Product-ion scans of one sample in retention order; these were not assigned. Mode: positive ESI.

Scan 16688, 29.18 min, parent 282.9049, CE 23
mz,intensity
132.825,999
248.938,962
74.064,891

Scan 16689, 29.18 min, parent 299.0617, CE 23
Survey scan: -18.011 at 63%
mz,intensity
299.061,999
225.127,865
203.156,735
137.059,624
114.897,615
96.079,583
66.946,564
169.072,543

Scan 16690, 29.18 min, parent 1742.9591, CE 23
mz,intensity
839.220,999
155.237,968
474.653,956

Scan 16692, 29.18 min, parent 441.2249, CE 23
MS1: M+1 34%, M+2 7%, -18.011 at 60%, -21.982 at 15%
mz,intensity
441.224,999
202.066,80
184.978,40
123.106,38
433.280,37
310.793,36

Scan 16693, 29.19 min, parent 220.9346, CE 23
mz,intensity
90.977,999
123.938,180
50.957,164

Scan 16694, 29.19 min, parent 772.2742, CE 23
mz,intensity
641.579,999
641.649,945
107.967,924
199.182,883
95.032,857
218.781,839

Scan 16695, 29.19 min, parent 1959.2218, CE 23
mz,intensity
1501.015,999
619.385,886
1413.902,839
165.720,835
342.670,821
219.445,803
423.294,801
415.360,781
191.295,757
218.184,737
203.118,706

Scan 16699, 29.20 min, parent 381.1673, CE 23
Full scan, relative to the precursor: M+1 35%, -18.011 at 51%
mz,intensity
381.168,999
359.716,83
217.786,81
332.065,69
69.998,67
363.263,66
195.986,65
111.128,64
295.086,61
104.020,61
279.066,61
79.094,60
65.933,59
279.862,59

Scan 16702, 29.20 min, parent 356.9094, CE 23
mz,intensity
202.066,999
205.911,571
111.966,553
51.026,543
63.080,526

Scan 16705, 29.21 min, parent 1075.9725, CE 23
mz,intensity
202.089,999
139.995,728
505.451,669
899.504,657
341.225,619
226.961,600
188.082,570

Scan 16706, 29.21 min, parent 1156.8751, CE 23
mz,intensity
202.066,999
710.915,798
358.172,659
228.930,654
464.431,638
790.968,594
313.342,587
651.621,584
388.734,581
497.458,571
501.816,560
321.721,551

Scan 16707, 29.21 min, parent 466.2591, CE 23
mz,intensity
268.331,999
177.961,954
203.849,924
124.130,899

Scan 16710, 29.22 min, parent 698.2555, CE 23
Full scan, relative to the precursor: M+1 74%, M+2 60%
mz,intensity
239.095,999
369.122,937
295.104,883
202.089,875
221.085,868
497.305,496
453.038,478
364.855,466
218.754,440
516.690,424
573.869,407

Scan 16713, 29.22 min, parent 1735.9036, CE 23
mz,intensity
202.066,999
481.798,699
150.274,607
164.666,606
356.448,589
948.109,577
707.415,575
343.033,574
679.635,555
328.785,552
865.941,547

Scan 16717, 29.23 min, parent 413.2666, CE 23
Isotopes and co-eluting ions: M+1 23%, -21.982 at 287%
mz,intensity
413.267,999
277.073,168
139.120,167
80.052,166
367.939,166
233.913,164
316.722,163
208.065,156
292.907,154

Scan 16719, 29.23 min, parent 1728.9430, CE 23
mz,intensity
359.655,999
1440.362,946
379.951,886
166.477,881
334.781,820

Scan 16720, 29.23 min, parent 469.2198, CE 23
mz,intensity
469.219,999
202.066,507
99.892,300
74.887,227

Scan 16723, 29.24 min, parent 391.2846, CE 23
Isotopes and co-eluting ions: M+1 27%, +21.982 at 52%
mz,intensity
202.066,999
104.143,556
72.075,555
204.007,552
69.887,525

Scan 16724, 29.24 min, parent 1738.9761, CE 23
mz,intensity
1346.659,999
260.315,900
870.254,896
184.054,880
444.170,878
371.854,873
452.149,807

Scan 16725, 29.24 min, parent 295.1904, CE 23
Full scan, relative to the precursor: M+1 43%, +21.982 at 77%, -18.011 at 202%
mz,intensity
164.921,999
278.982,670
128.854,641
268.065,632
187.787,599
97.061,597

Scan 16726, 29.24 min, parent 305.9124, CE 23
mz,intensity
131.280,999
121.385,945
171.762,871
130.579,870
72.279,859
114.844,855
169.379,839
112.928,832
85.894,807
167.279,792

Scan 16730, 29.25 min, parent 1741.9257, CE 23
mz,intensity
425.747,999
263.691,903

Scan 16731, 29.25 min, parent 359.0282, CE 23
mz,intensity
151.142,999
141.115,912
145.815,912
103.110,903
177.078,896
256.974,838

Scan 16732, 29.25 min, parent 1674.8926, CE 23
mz,intensity
202.089,999
1237.625,805
1468.536,789
643.840,679
867.562,658
656.169,643

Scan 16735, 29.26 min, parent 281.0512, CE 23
mz,intensity
281.051,999
73.880,589
262.275,535
222.158,519
205.212,510

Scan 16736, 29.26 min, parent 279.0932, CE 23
mz,intensity
279.093,999
276.090,240
140.853,212
120.869,205

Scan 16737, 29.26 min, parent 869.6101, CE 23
mz,intensity
708.539,999
831.866,939
127.056,924
130.893,850
94.938,759
142.958,722

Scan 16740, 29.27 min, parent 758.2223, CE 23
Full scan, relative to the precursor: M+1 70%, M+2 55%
mz,intensity
299.062,999
429.089,616
503.108,510
415.036,439
355.070,437
359.028,429
281.051,269
239.095,257
221.085,141
225.043,114
295.103,98
202.089,91
299.082,82
167.056,81

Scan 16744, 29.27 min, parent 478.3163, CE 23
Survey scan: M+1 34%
mz,intensity
83.972,999
208.958,999
245.117,986
295.949,951
162.032,945
414.747,923

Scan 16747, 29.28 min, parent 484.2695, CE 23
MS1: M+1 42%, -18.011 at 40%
mz,intensity
202.089,999
484.276,820
233.953,587
124.096,578
170.987,562
132.055,552
147.102,533
107.107,483

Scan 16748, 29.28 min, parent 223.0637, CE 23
mz,intensity
223.063,999
202.089,313
69.924,228
137.079,195
55.899,178
107.928,165
137.173,163

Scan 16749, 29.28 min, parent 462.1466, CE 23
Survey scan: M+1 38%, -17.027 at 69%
mz,intensity
335.333,999
422.098,823
66.023,800
63.999,791
62.034,777
198.171,741

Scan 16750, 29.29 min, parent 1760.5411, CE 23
mz,intensity
202.089,999
294.291,557
544.057,550
159.777,531
525.048,528
153.274,512
338.165,501
174.621,488
456.615,480

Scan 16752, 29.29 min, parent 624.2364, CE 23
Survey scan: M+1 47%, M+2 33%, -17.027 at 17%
mz,intensity
202.089,999
295.103,617
369.124,607
412.267,481
544.533,474
197.951,435

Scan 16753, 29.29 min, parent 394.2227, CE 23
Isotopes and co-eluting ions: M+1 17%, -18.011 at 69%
mz,intensity
263.917,999
105.910,989
53.041,980
383.160,974
372.275,820

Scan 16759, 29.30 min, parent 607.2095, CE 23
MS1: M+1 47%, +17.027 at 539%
mz,intensity
202.089,999
283.936,628
263.129,617
568.422,610
428.416,565
430.725,547
98.894,538
321.668,536
193.047,536
539.592,533
515.444,523
162.913,488

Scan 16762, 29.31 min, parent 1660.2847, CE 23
mz,intensity
734.910,999
918.720,954
155.780,888
1211.842,884
605.205,873
406.937,860
348.705,814
156.711,811
267.047,793
183.244,781

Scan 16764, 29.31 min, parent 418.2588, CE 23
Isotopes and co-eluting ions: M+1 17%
mz,intensity
413.038,999
207.812,969
139.107,945
171.154,911
103.062,837

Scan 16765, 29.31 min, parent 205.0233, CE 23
mz,intensity
205.023,999
88.978,196
67.032,89
85.925,88
53.056,88

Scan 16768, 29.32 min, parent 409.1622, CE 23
mz,intensity
409.161,999
202.066,412
318.792,398
130.990,331
286.687,287
106.993,275
210.874,265
62.924,261
104.850,261
54.926,259

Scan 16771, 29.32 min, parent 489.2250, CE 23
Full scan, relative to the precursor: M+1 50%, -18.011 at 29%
mz,intensity
489.225,999
202.089,131
418.993,89
120.838,88
62.941,78
196.989,70
336.780,69
70.897,65

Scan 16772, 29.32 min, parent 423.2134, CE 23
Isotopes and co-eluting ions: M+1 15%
mz,intensity
423.215,999
90.202,106
311.233,99
65.779,88
55.109,87
163.395,82
148.833,79
52.716,78
107.382,74

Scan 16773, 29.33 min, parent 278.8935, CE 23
mz,intensity
62.038,999
143.845,952
181.072,925

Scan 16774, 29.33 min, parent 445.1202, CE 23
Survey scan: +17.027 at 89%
mz,intensity
359.029,999
89.883,723
352.951,633
203.926,629
216.129,609
426.159,589
432.928,582
285.717,578
81.011,561

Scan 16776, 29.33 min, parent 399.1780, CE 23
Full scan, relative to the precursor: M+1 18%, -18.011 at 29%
mz,intensity
399.178,999
130.870,30
64.941,27
309.253,24
94.926,21

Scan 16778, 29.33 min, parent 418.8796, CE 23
mz,intensity
350.892,999
103.880,771
242.282,691
149.145,658
280.704,638
150.098,603

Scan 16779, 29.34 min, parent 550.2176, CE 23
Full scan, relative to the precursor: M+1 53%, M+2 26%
mz,intensity
145.978,999
475.562,999
214.177,963
93.172,914

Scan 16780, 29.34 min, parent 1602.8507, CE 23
mz,intensity
202.089,999
712.049,734
1074.596,716
1191.040,651
227.344,632
649.398,624
737.350,603

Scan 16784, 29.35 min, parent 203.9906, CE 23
mz,intensity
203.991,999
71.148,135
148.657,131
113.815,120
122.818,119
133.753,113
88.464,109
115.799,109
115.927,102

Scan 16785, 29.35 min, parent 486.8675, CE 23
mz,intensity
115.054,999
281.299,943
95.923,927
110.873,885

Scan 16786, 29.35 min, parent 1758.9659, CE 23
mz,intensity
1017.003,999
935.123,955
379.612,835
617.142,746
557.721,738
222.106,717

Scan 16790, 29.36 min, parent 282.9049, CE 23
mz,intensity
202.089,999
61.910,479
121.946,465

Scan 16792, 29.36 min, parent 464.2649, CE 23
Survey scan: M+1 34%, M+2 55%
mz,intensity
307.230,999
99.078,966
125.882,884
315.813,867
279.917,810
128.866,779
191.977,742
219.801,738
69.881,718

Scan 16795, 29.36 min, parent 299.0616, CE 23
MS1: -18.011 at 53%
mz,intensity
59.006,999
56.868,995
69.674,975
196.083,966
68.751,949
57.505,932
92.286,928
55.404,905

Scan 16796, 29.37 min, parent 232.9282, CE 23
mz,intensity
193.000,999
72.908,982
167.103,923
208.015,802

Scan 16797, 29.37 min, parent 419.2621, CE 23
mz,intensity
326.872,999
135.882,966
244.292,894
256.192,853
265.300,817
157.034,815
86.888,794

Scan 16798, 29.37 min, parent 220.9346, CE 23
mz,intensity
90.977,999
202.089,306
128.848,183
88.058,161
87.934,154
80.073,150
134.985,141
143.124,139

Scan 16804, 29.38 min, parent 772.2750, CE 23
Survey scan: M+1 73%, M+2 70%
mz,intensity
168.171,999
493.833,949
628.429,921
566.685,918
424.121,911
102.121,901
665.140,879
252.100,877
83.965,842
341.235,786

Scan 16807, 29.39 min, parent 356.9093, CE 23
mz,intensity
355.005,999
143.837,987
300.150,934
287.009,902

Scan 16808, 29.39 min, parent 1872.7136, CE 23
mz,intensity
1637.799,999
1372.766,931
534.758,881
247.559,770
499.195,761
163.614,749
299.686,749
260.202,737

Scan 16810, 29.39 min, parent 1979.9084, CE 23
mz,intensity
1786.453,999
446.312,982
1560.329,979
360.477,914
303.527,860
932.665,846
337.107,841
193.627,808
170.064,780
354.243,772
181.037,772
206.835,746

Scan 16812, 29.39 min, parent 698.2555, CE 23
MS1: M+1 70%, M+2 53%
mz,intensity
239.095,999
295.103,999
369.122,788
202.066,520
97.906,408
108.853,402
178.004,398
238.245,396
279.152,382
103.896,378
273.836,346
81.871,341

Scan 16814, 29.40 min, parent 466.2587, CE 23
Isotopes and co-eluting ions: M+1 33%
mz,intensity
110.909,999
193.968,972
352.368,904
196.867,859
83.882,841
399.985,838

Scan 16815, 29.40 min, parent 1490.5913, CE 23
mz,intensity
202.089,999
981.224,919
720.886,701
880.235,701
386.994,683

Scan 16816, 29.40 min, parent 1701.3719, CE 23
mz,intensity
202.089,999
1373.378,761
259.490,704
201.302,676
214.468,660
670.341,646
224.571,634
155.771,617
287.438,590
348.117,570
280.907,563

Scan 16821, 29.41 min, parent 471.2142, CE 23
mz,intensity
471.214,999
252.029,263
76.873,238
283.154,234
132.138,227
199.930,214

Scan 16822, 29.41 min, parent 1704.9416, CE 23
mz,intensity
202.089,999
1451.736,800
857.151,775
1434.251,770
598.038,696
165.008,684
176.902,683
1015.240,644
333.020,639
978.169,627
212.189,608

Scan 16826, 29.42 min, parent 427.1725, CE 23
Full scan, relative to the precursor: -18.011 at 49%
mz,intensity
427.173,999
156.075,182
352.955,182
137.942,174
168.854,171
297.970,163

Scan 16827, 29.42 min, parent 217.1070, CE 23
mz,intensity
217.107,999
100.907,202

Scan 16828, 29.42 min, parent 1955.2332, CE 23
mz,intensity
202.089,999
1721.058,705
1494.062,684
215.451,647
1564.850,590
329.003,576
176.987,553
879.331,548
201.377,544
295.151,535
173.565,506
198.030,478

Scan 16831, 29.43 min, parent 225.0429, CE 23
mz,intensity
225.043,999
145.966,359

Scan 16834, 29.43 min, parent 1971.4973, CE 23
mz,intensity
1825.752,999
1311.765,825
1397.249,816
274.467,804
630.453,798
569.307,784
863.755,737
1054.607,730
254.421,713

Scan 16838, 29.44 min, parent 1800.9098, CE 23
mz,intensity
202.089,999
1289.065,538
370.612,537
1093.443,518
1555.567,505
279.517,498
754.035,489
421.278,484
167.243,484
235.893,483
184.476,472
199.349,471
280.786,454
354.857,454

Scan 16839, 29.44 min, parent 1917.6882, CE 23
mz,intensity
489.773,999
1422.743,922
1245.285,919
351.507,899
190.288,856
370.527,819
325.954,809
319.303,775
308.800,772

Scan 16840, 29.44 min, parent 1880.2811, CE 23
mz,intensity
800.686,999
1489.884,890
1431.776,877
1121.443,863
160.452,844
1175.428,791
557.183,752
372.232,730
154.502,673

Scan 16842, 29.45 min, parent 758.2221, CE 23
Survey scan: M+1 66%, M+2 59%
mz,intensity
299.062,999
429.089,532
503.107,503
415.037,400
355.070,386
281.051,333
359.028,315
239.095,154
149.045,105
221.085,104
167.056,100
225.044,97
341.019,73
202.089,60

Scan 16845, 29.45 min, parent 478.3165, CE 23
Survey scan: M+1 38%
mz,intensity
123.609,999
323.987,890
123.237,884
119.307,870
80.441,852
57.048,847
76.409,838
118.190,837
403.057,825
51.567,788

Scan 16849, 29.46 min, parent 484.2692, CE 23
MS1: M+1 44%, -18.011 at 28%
mz,intensity
484.274,999
441.125,406
468.073,400
199.905,394
95.984,375
241.159,371
189.927,369
308.865,369
68.977,355
177.032,352
422.213,316

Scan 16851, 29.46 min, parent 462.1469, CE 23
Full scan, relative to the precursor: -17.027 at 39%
mz,intensity
121.090,999
343.965,899
345.420,888
330.204,858
55.018,856
261.708,853
61.920,839
121.869,787
117.985,775

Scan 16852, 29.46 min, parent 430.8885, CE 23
mz,intensity
361.026,999
54.070,380
153.151,354
110.028,340
156.103,330

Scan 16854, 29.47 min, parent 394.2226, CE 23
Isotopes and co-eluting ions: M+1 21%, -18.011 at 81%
mz,intensity
120.102,999
207.245,891
85.903,890
347.704,880
120.097,851
130.092,839

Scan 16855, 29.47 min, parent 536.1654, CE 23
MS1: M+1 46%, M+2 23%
mz,intensity
299.062,999
281.051,289
415.037,285
99.133,271
503.109,246
518.749,243
308.026,242
183.132,232
312.292,221
414.073,212

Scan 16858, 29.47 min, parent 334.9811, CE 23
mz,intensity
202.066,999
205.023,686
124.832,600
103.971,548
249.794,526

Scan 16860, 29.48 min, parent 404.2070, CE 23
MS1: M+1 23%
mz,intensity
124.130,999
83.052,964
337.138,964
70.019,911

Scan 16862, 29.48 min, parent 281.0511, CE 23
mz,intensity
281.051,999
185.811,696
121.039,459
152.960,456

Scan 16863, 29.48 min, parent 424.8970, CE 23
mz,intensity
319.174,999
97.995,823
217.066,766
104.925,762
321.282,686
74.902,658

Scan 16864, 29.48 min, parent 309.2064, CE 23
mz,intensity
202.066,999
143.903,521
94.521,511
79.525,492
73.933,440

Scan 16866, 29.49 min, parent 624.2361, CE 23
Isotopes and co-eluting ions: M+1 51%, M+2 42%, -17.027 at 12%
mz,intensity
202.066,999
592.977,599
568.959,539
254.239,509
75.886,504
82.907,500

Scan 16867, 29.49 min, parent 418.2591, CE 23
mz,intensity
261.778,999
297.104,893
299.299,879
59.051,872
353.918,842
337.955,823
60.989,814

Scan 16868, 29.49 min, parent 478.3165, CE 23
mz,intensity
160.907,999
300.932,965
413.791,944
420.315,913
125.994,912
311.799,844
63.004,839

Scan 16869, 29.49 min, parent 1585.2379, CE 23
mz,intensity
1097.578,999
164.199,930

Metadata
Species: Homo sapiens
MS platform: Thermo Orbitrap Exploris 240
Strain: HFF-hTERT fibroblasts
Time: 48 hours post infection
Material: cultured fibroblast cells
Treatment: mock infection
Sample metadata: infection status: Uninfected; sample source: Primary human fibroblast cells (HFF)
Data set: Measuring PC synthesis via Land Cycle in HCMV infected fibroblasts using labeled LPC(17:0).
